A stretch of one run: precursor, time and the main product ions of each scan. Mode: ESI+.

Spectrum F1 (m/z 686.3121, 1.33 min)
strong (>30%): 261.126 398.238 686.317
medium (5-30%): 132.047 155.080 156.077 226.147 244.163 244.980 301.184 337.213 344.121 348.076 399.244 438.907 457.154 509.905 540.013 602.013 622.033 623.027 646.995

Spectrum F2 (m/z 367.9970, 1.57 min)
strong (>30%): 145.016 277.096 321.120
medium (5-30%): 120.080 136.072 159.089 168.008 175.118 188.109 189.043 196.067 207.054 208.076 209.096 212.917 233.066 234.089 251.073 270.165 290.192 322.133 322.159

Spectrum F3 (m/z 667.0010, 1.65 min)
strong (>30%): 622.027
medium (5-30%): 315.127 340.968 348.170 452.047 475.986 540.004 623.035
weak (<5%): 152.058 226.121 305.943 351.965 372.301 380.911 393.969 415.994 418.133 488.209 519.012 562.325 620.698 638.986

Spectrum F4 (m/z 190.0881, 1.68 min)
strong (>30%): 146.059
medium (5-30%): 90.900 101.039 102.954 113.966 114.091 116.104 117.060 118.066 134.936 137.027 139.986 147.905 152.080 164.067 167.976 168.924 184.873
weak (<5%): 121.974 147.060 164.908 175.996

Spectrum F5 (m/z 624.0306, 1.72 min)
strong (>30%): 622.029
medium (5-30%): 540.005
weak (<5%): 393.969 455.986 475.992 477.988 558.015

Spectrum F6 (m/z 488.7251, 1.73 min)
strong (>30%): 120.080
medium (5-30%): 116.075 121.083 140.079 152.055 153.063 175.117 181.066 185.106 211.111 247.069 255.145 256.095 267.142 272.173 288.080 313.119 343.205 344.211 359.126 429.266 458.230

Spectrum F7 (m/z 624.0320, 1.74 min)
strong (>30%): 622.029
medium (5-30%): 477.988 540.004
weak (<5%): 393.969 455.986 475.992 558.013 624.033

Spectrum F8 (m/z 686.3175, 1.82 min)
strong (>30%): 244.166 398.239 399.241 622.023 686.316
medium (5-30%): 155.077 209.128 253.142 289.087 301.193 309.678 311.184 320.030 330.127 399.065 411.704 422.065 477.985 514.255 539.999 602.020 623.024

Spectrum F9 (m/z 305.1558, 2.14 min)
strong (>30%): 305.156
medium (5-30%): 109.063 110.069 113.028 116.070 119.083 120.082 147.111 160.098 198.874 200.853 203.175 206.010 218.884 219.090 224.882 234.909 245.890 246.891 258.161 261.120 263.900

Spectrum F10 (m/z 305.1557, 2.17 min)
strong (>30%): 305.156
medium (5-30%): 110.071 111.055 119.085 125.110 130.104 159.114 163.006 165.028 170.060 175.116 178.135 191.119 191.150 197.087 198.068 199.087 216.878 220.885 228.098 257.121 270.894

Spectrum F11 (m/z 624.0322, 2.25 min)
strong (>30%): 622.029
medium (5-30%): 540.004
weak (<5%): 393.969 413.975 455.986 475.992 477.987 558.015 624.032

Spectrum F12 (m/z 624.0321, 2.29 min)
strong (>30%): 622.029
medium (5-30%): 540.005
weak (<5%): 331.952 393.969 413.975 455.987 475.991 477.988 558.014 624.030

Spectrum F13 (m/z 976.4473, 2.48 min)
strong (>30%): 976.447
medium (5-30%): 97.116 129.112 272.175 343.208 357.211 456.653 459.229 501.052 527.962 610.263 619.262 627.700 632.220 634.236 744.786 778.710 903.718 950.181 952.186 956.927 961.970

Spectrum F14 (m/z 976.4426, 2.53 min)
strong (>30%): 976.442
medium (5-30%): 242.083 255.143 343.209 458.235
weak (<5%): 136.062 256.121 272.167 276.141 359.124 404.196 430.156 499.118 535.668 627.396 689.536 695.306 711.225 782.348 907.367 930.317 974.471

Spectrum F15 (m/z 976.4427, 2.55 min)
strong (>30%): 976.443
medium (5-30%): 343.209 458.231 934.432
weak (<5%): 152.053 169.090 272.172 276.128 312.117 392.185 484.899 577.639 597.441 630.672 705.293 707.302 718.026 726.361 749.802 761.346 763.597 832.625

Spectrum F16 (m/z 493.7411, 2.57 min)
strong (>30%): 101.072 102.053 129.102 136.060 155.081 171.114 173.091 183.075 183.151 201.087 329.183 339.200 346.206
medium (5-30%): 110.072 130.086 141.063 161.066 181.059 182.094 199.067 328.199 459.293

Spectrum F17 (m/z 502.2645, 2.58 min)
strong (>30%): 129.101 136.075 185.163 186.122 217.079 248.157 251.103 343.199
medium (5-30%): 110.070 130.083 169.096 169.128 183.147 186.169 203.068 226.119 231.135 240.138 265.125 284.141 382.209 499.280

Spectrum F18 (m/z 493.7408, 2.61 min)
strong (>30%): 102.055 155.081 173.091 183.077 183.148 201.086 329.179 339.201
medium (5-30%): 128.070 129.102 130.085 147.114 154.096 175.122 185.053 199.070 211.141 316.119 328.111 328.193 381.123 459.293

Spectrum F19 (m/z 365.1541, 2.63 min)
strong (>30%): 110.073 120.080 129.101 305.156 363.160 365.155
medium (5-30%): 127.048 130.095 147.113 155.085 158.092 167.090 168.878 169.091 186.086 195.088 200.103 226.129 257.138 262.139 263.138 337.198

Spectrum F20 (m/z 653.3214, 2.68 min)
strong (>30%): 653.323
medium (5-30%): 110.072 115.085 120.081 129.102 143.124 152.056 155.083 159.075 175.118 185.089 203.099 217.082 221.123 236.123 241.079 259.103 259.137 273.140 276.163 360.159 387.192

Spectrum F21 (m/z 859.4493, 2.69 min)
strong (>30%): 859.446
medium (5-30%): 110.072 169.135 181.060 244.118 258.104 260.154 286.102 304.109 311.169 382.249 383.153 385.245 401.157 410.235 411.240 421.991 422.151 556.341 828.432 856.421 857.432

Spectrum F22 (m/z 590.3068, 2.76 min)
strong (>30%): 102.055 110.070 129.101 130.106 136.076 141.100 147.113 183.150 195.075 195.109 199.070 230.113 231.095 240.133 258.104 308.154 520.256
medium (5-30%): 130.086 175.120 189.090 240.096 577.802

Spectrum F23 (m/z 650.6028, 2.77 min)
strong (>30%): 129.102
medium (5-30%): 136.061 147.113 152.054 183.147 185.096 185.128 187.146 195.109 212.104 213.087 214.090 231.097 241.083 258.144 308.159 313.182 387.182 404.214 442.183 543.267 638.350

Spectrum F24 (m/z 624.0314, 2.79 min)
strong (>30%): 622.029
medium (5-30%): 540.005
weak (<5%): 393.969 415.971 455.984 475.993 477.988 558.014 624.031

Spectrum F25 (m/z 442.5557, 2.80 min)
strong (>30%): 110.070 129.101
medium (5-30%): 102.065 120.080 130.086 136.074 139.084 147.115 155.079 157.099 175.117 176.122 189.085 201.123 212.116 214.113 225.099 240.127 257.137 284.162 299.142 400.160

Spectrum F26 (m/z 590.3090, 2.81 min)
strong (>30%): 129.101 183.148 240.132 387.185
medium (5-30%): 130.086 130.102 139.086 185.093 195.075 203.102 212.101 213.085 216.134 230.112 231.097 258.108 258.144 276.153 313.187 442.229 471.729 533.254

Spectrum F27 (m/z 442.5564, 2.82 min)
strong (>30%): 110.071
medium (5-30%): 111.073 120.079 129.101 130.087 147.111 167.089 175.116 195.085 200.137 201.124 212.116 213.084 235.103 257.138 263.097 264.105 282.120 285.132 369.167 382.149 400.158

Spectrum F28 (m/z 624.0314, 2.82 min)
strong (>30%): 622.029
medium (5-30%): 540.005
weak (<5%): 393.969 455.985 475.990 477.988 558.014 624.032

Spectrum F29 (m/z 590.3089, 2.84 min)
strong (>30%): 129.102
medium (5-30%): 147.112 183.149 185.090 187.145 195.075 195.113 203.101 213.089 216.135 226.119 230.112 231.098 240.132 241.080 258.143 313.185 326.168 386.201 387.188 471.731 533.251

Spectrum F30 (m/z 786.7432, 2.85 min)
strong (>30%): 129.102 152.057 201.087 226.114 231.094 258.145 286.136 502.763 514.780 515.258 528.771 571.306 571.814 585.302 786.744
medium (5-30%): 212.136 213.089 435.744 456.210 472.232 585.812 784.387

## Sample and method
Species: Homo sapiens
Instrument: maXis
Run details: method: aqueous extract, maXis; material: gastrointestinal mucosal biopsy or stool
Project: Human dataset
